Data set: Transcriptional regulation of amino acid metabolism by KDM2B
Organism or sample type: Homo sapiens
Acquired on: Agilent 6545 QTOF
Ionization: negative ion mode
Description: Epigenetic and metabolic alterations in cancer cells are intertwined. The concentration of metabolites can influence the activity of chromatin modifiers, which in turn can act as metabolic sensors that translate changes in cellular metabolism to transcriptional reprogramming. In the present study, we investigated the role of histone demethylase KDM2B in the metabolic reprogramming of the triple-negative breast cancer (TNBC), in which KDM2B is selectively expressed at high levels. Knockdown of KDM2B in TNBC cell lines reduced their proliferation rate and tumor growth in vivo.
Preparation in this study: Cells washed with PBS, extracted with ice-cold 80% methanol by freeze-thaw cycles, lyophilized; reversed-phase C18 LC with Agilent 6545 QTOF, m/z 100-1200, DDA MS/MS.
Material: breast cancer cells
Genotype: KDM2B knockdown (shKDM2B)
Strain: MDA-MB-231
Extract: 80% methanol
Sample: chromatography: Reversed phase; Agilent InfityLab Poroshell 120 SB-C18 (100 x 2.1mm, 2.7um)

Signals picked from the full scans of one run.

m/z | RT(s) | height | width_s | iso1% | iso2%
165.0373 | 1119 | 2.3e5 | 42 | - | -
294.0645 | 1119 | 1.9e5 | 35 | - | -
187.0425 | 1119 | 1.8e5 | 29 | - | -
92.9942 | 1119 | 1.5e5 | 121 | - | -
230.0537 | 1120 | 3.1e5 | 42 | - | -
264.0366 | 1120 | 2.6e5 | 43 | - | -
295.0605 | 1120 | 1.4e5 | 33 | - | -
129.0198 | 1120 | 1.1e5 | 23 | - | -
364.0681 | 1120 | 7.7e4 | 36 | - | -
344.0639 | 1120 | 4.6e4 | 28 | - | -
174.8279 | 1120 | 3.9e4 | 33 | - | -
202.0186 | 1121 | 2.8e5 | 34 | - | -
318.0678 | 1121 | 2.4e5 | 36 | - | -
334.0761 | 1121 | 2.3e5 | 37 | - | -
148.0267 | 1121 | 1.6e5 | 39 | - | -
164.0410 | 1121 | 1.2e5 | 41 | - | -
292.0315 | 1121 | 1.1e5 | 20 | - | -
221.9462 | 1121 | 8.0e4 | 9 | - | -
251.0532 | 1121 | 3.0e5 | 36 | - | -
162.0423 | 1121 | 1.0e5 | 33 | - | -
160.0265 | 1121 | 6.3e4 | 18 | - | -
135.0066 | 1121 | 4.4e4 | 23 | - | -
170.8321 | 1122 | 1.7e5 | 38 | - | -
360.0723 | 1122 | 6.5e4 | 22 | - | -
317.0712 | 1122 | 6.5e4 | 11 | - | -
157.0147 | 1123 | 2.4e5 | 39 | - | -
149.0229 | 1123 | 2.3e5 | 40 | - | -
103.0230 | 1123 | 1.4e5 | 34 | - | -
293.0684 | 1123 | 1.2e5 | 29 | - | -
201.0220 | 1123 | 1.2e5 | 29 | - | -
252.9672 | 1123 | 8.4e4 | 7 | - | -
110.9839 | 1123 | 5.4e4 | 6 | - | -
138.9999 | 1123 | 4.8e4 | 44 | - | -
98.9476 | 1123 | 4.3e4 | 25 | - | -
176.0218 | 1123 | 2.6e5 | 204 | - | -
335.0729 | 1123 | 1.3e5 | 37 | - | -
208.0451 | 1123 | 4.9e4 | 32 | - | -
142.9896 | 1124 | 1.5e5 | 58 | - | -
141.9932 | 1124 | 8.7e4 | 58 | - | -
365.0633 | 1124 | 5.0e4 | 17 | - | -
346.0564 | 1125 | 1.3e5 | 33 | - | -
363.0715 | 1125 | 7.2e4 | 33 | - | -
248.5813 | 1125 | 5.7e4 | 18 | - | -
324.0557 | 1125 | 4.1e4 | 35 | - | -
265.0325 | 1126 | 2.7e5 | 37 | - | -
281.0446 | 1126 | 2.4e5 | 35 | - | -
279.0529 | 1126 | 1.9e5 | 35 | - | -
192.9279 | 1126 | 1.0e5 | 134 | - | -
251.9686 | 1126 | 9.5e4 | 17 | - | -
345.0604 | 1126 | 8.3e4 | 38 | - | -
402.0444 | 1126 | 4.8e4 | 33 | - | -
372.0532 | 1126 | 4.2e4 | 28 | - | -
229.9154 | 1126 | 3.8e4 | 47 | - | -
173.0265 | 1126 | 2.5e5 | 23 | - | -
350.0517 | 1126 | 1.4e5 | 34 | - | -
222.0244 | 1126 | 1.0e5 | 11 | - | -
351.0480 | 1126 | 8.7e4 | 22 | - | -
330.0486 | 1126 | 6.7e4 | 30 | - | -
229.0570 | 1126 | 4.7e4 | 25 | - | -
193.0296 | 1127 | 2.0e5 | 33 | - | -
252.9937 | 1127 | 5.6e4 | 24 | - | -
358.0379 | 1127 | 5.1e4 | 31 | - | -
168.8352 | 1128 | 1.2e5 | 38 | - | -
288.0341 | 1128 | 8.9e4 | 27 | - | -
215.0418 | 1128 | 7.7e4 | 32 | - | -
296.6171 | 1128 | 5.9e4 | 20 | - | -
207.0460 | 1128 | 1.7e5 | 5 | - | -
331.0447 | 1128 | 1.3e5 | 38 | - | -
301.0537 | 1129 | 3.3e4 | 6 | - | -
192.0334 | 1130 | 2.0e5 | 35 | - | -
231.9312 | 1130 | 1.7e5 | 394 | - | -
303.0556 | 1130 | 1.0e5 | 41 | - | -
170.9900 | 1130 | 9.9e4 | 45 | - | -
132.0130 | 1130 | 8.7e4 | 40 | - | -
401.0490 | 1130 | 5.2e4 | 25 | - | -
332.0409 | 1130 | 1.3e5 | 43 | - | -
349.0555 | 1130 | 1.2e5 | 44 | - | -
194.0294 | 1130 | 1.1e5 | 27 | - | -
348.0590 | 1130 | 6.9e4 | 16 | - | -
416.0607 | 1130 | 5.3e4 | 31 | - | -
196.9845 | 1131 | 7.1e4 | 40 | - | -
287.0383 | 1131 | 6.2e4 | 25 | - | -
415.0646 | 1131 | 5.4e4 | 21 | - | -
110.9839 | 1131 | 4.8e4 | 12 | - | -
400.0523 | 1131 | 3.7e4 | 31 | - | -
308.0499 | 1132 | 3.8e4 | 15 | - | -
99.9243 | 1132 | 3.4e4 | 29 | - | -
144.9904 | 1133 | 1.3e5 | 34 | - | -
182.8958 | 1133 | 4.2e4 | 68 | - | -
115.9193 | 1133 | 5.2e4 | 31 | - | -
255.0090 | 1133 | 4.7e4 | 13 | - | -
375.0521 | 1133 | 3.8e4 | 23 | - | -
195.0257 | 1135 | 9.8e4 | 9 | - | -
238.0368 | 1135 | 6.7e4 | 29 | - | -
292.0485 | 1136 | 1.1e5 | 32 | - | -
132.8666 | 1136 | 9.7e4 | 37 | - | -
333.0372 | 1136 | 6.6e4 | 15 | - | -
207.0459 | 1136 | 1.0e5 | 8 | - | -
136.9085 | 1136 | 5.4e4 | 61 | - | -
293.0448 | 1137 | 8.3e4 | 27 | - | -
238.9962 | 1137 | 7.1e4 | 37 | - | -
107.0140 | 1137 | 5.7e4 | 66 | - | -
188.9324 | 1138 | 7.9e4 | 329 | - | -
117.0179 | 1138 | 1.6e5 | 11 | - | -
222.9839 | 1138 | 9.4e4 | 28 | - | -
278.0568 | 1138 | 4.1e4 | 9 | - | -
134.8636 | 1139 | 4.9e4 | 39 | - | -
146.0107 | 1140 | 3.7e4 | 32 | - | -
191.9312 | 1140 | 3.9e4 | 55 | - | -
258.9157 | 1141 | 5.3e4 | 16 | - | -
212.9784 | 1142 | 4.0e4 | 9 | - | -
103.9187 | 1143 | 4.0e4 | 47 | - | -
207.0286 | 1144 | 8.4e4 | 9 | - | -
138.9834 | 1145 | 7.6e4 | 55 | - | -
206.0326 | 1149 | 5.7e4 | 25 | - | -
186.9329 | 1149 | 5.0e4 | 50 | - | -
180.8988 | 1151 | 1.0e5 | 71 | - | -
221.9461 | 1152 | 1.1e5 | 53 | - | -
251.9382 | 1153 | 3.3e4 | 46 | - | -
173.0443 | 1155 | 4.9e4 | 40 | - | -
164.9261 | 1158 | 7.5e4 | 23 | - | -
403.5552 | 1160 | 3.8e4 | 37 | - | -
382.5502 | 1162 | 3.8e4 | 47 | - | -
188.9809 | 1164 | 6.5e4 | 23 | - | -
426.0224 | 1165 | 1.1e5 | 52 | - | -
178.9769 | 1165 | 5.4e4 | 31 | - | -
206.9720 | 1165 | 5.8e4 | 42 | - | -
188.0216 | 1169 | 5.2e4 | 46 | - | -
402.9942 | 1170 | 5.1e4 | 72 | - | -
234.0255 | 1170 | 8.4e4 | 43 | - | -
209.0274 | 1172 | 5.6e4 | 58 | - | -
103.0386 | 1172 | 4.8e4 | 2 | - | -
233.0296 | 1174 | 4.1e4 | 25 | - | -
235.0219 | 1174 | 6.9e4 | 41 | - | -
163.0410 | 1175 | 1.0e5 | 89 | - | -
102.9472 | 1175 | 4.2e4 | 2 | - | -
257.0489 | 1176 | 4.0e4 | 35 | - | -
202.9966 | 1179 | 3.5e4 | 4 | - | -
229.8814 | 1180 | 7.1e4 | 111 | - | -
567.9150 | 1181 | 5.9e4 | 120 | - | -
203.0205 | 1181 | 4.1e4 | 18 | - | -
165.0200 | 1182 | 1.7e5 | 127 | - | -
442.0177 | 1182 | 3.9e4 | 83 | - | -
98.9543 | 1183 | 1.3e5 | 60 | - | -
196.0345 | 1185 | 3.9e4 | 99 | - | -
189.0178 | 1187 | 4.3e4 | 15 | - | -
176.0243 | 1191 | 1.6e5 | 16 | - | -
164.0237 | 1201 | 4.2e4 | 54 | - | -
289.0583 | 1209 | 1.1e5 | 127 | - | -
135.0094 | 1216 | 4.8e4 | 59 | - | -
207.9306 | 1217 | 8.9e4 | 76 | - | -
225.8455 | 1218 | 3.6e4 | 14 | - | -
228.8851 | 1218 | 3.4e4 | 117 | - | -
219.0093 | 1221 | 4.7e4 | 65 | - | -
225.8967 | 1223 | 3.6e4 | 8 | - | -
164.0236 | 1227 | 3.5e4 | 5 | - | -
178.0234 | 1230 | 4.4e4 | 51 | - | -
505.9880 | 1230 | 1.2e5 | 276 | - | -
225.8455 | 1231 | 3.3e4 | 7 | - | -
174.0081 | 1235 | 7.5e4 | 19 | - | -
173.0254 | 1236 | 4.3e4 | 61 | - | -
225.8967 | 1238 | 3.4e4 | 20 | - | -
164.0363 | 1241 | 3.6e4 | 409 | - | -
207.8361 | 1250 | 9.2e4 | 7 | - | -
174.0446 | 1258 | 8.5e4 | 26 | - | -
207.9307 | 1261 | 8.4e4 | 9 | - | -
205.0517 | 1264 | 4.8e4 | 6 | - | -
173.0254 | 1264 | 3.6e4 | 8 | - | -
163.0045 | 1266 | 5.6e4 | 7 | - | -
174.0446 | 1267 | 7.3e4 | 7 | - | -
163.0045 | 1273 | 5.8e4 | 9 | - | -
126.9999 | 1273 | 3.8e4 | 34 | - | -
146.9373 | 1281 | 1.5e5 | 22 | - | -
126.9999 | 1281 | 3.4e4 | 5 | - | -
174.0081 | 1282 | 8.0e4 | 6 | - | -
207.8361 | 1286 | 1.0e5 | 171 | - | -
174.0445 | 1286 | 7.5e4 | 6 | - | -
173.0444 | 1287 | 3.7e4 | 20 | - | -
163.0045 | 1288 | 5.9e4 | 31 | - | -
174.0081 | 1293 | 6.8e4 | 7 | - | -
126.9999 | 1294 | 3.4e4 | 9 | - | -
174.0445 | 1296 | 7.3e4 | 4 | - | -
173.0443 | 1297 | 3.6e4 | 4 | - | -
174.0081 | 1298 | 6.9e4 | 5 | - | -
174.0445 | 1304 | 7.5e4 | 8 | - | -
147.0096 | 1305 | 1.3e5 | 3 | - | -
225.8455 | 1307 | 3.4e4 | 26 | - | -
126.9999 | 1316 | 3.4e4 | 13 | - | -
174.0081 | 1316 | 7.2e4 | 5 | - | -
147.0096 | 1322 | 1.4e5 | 5 | - | -
146.9373 | 1341 | 1.4e5 | 60 | - | -
147.0096 | 1342 | 1.4e5 | 5 | - | -
163.0045 | 1343 | 5.3e4 | 5 | - | -
162.9850 | 1345 | 6.4e4 | 16 | - | -
163.0046 | 1352 | 5.4e4 | 5 | - | -
126.9999 | 1361 | 3.5e4 | 11 | - | -
162.9850 | 1380 | 6.9e4 | 28 | - | -
163.0046 | 1380 | 5.3e4 | 8 | - | -
163.0046 | 1390 | 5.6e4 | 5 | - | -
147.0096 | 1391 | 1.3e5 | 8 | - | -
146.9373 | 1392 | 1.4e5 | 8 | - | -
146.9373 | 1404 | 1.3e5 | 4 | - | -
147.0096 | 1406 | 1.2e5 | 3 | - | -
126.9999 | 1435 | 3.4e4 | 12 | - | -
126.9999 | 1456 | 3.4e4 | 22 | - | -
162.9851 | 1465 | 7.4e4 | 190 | - | -
237.0034 | 1477 | 3.9e4 | 318 | - | -
174.0081 | 1482 | 6.7e4 | 6 | - | -
126.9999 | 1483 | 3.4e4 | 20 | - | -
147.0096 | 1487 | 1.2e5 | 4 | - | -
164.9264 | 1528 | 6.9e4 | 5 | - | -
164.9263 | 1539 | 6.9e4 | 9 | - | -
164.9264 | 1553 | 6.4e4 | 3 | - | -
165.0201 | 1556 | 7.0e4 | 4 | - | -
164.9264 | 1560 | 6.9e4 | 6 | - | -
174.0445 | 1574 | 7.9e4 | 8 | - | -
165.0201 | 1576 | 7.7e4 | 21 | - | -
162.9851 | 1580 | 6.1e4 | 2 | - | -
165.0201 | 1586 | 7.6e4 | 26 | - | -
174.0445 | 1588 | 7.0e4 | 10 | - | -
163.0044 | 1621 | 5.5e4 | 3 | - | -
126.9999 | 1621 | 3.4e4 | 9 | - | -
165.0201 | 1622 | 8.1e4 | 17 | - | -
165.0202 | 1631 | 6.8e4 | 2 | - | -
165.0201 | 1644 | 7.4e4 | 23 | - | -
165.0200 | 1704 | 8.2e4 | 40 | - | -
164.9264 | 1705 | 7.3e4 | 3 | - | -
165.0201 | 1718 | 8.0e4 | 52 | - | -
237.0034 | 1738 | 3.6e4 | 115 | - | -
163.0046 | 1767 | 5.3e4 | 3 | - | -
165.0201 | 1785 | 7.3e4 | 22 | - | -
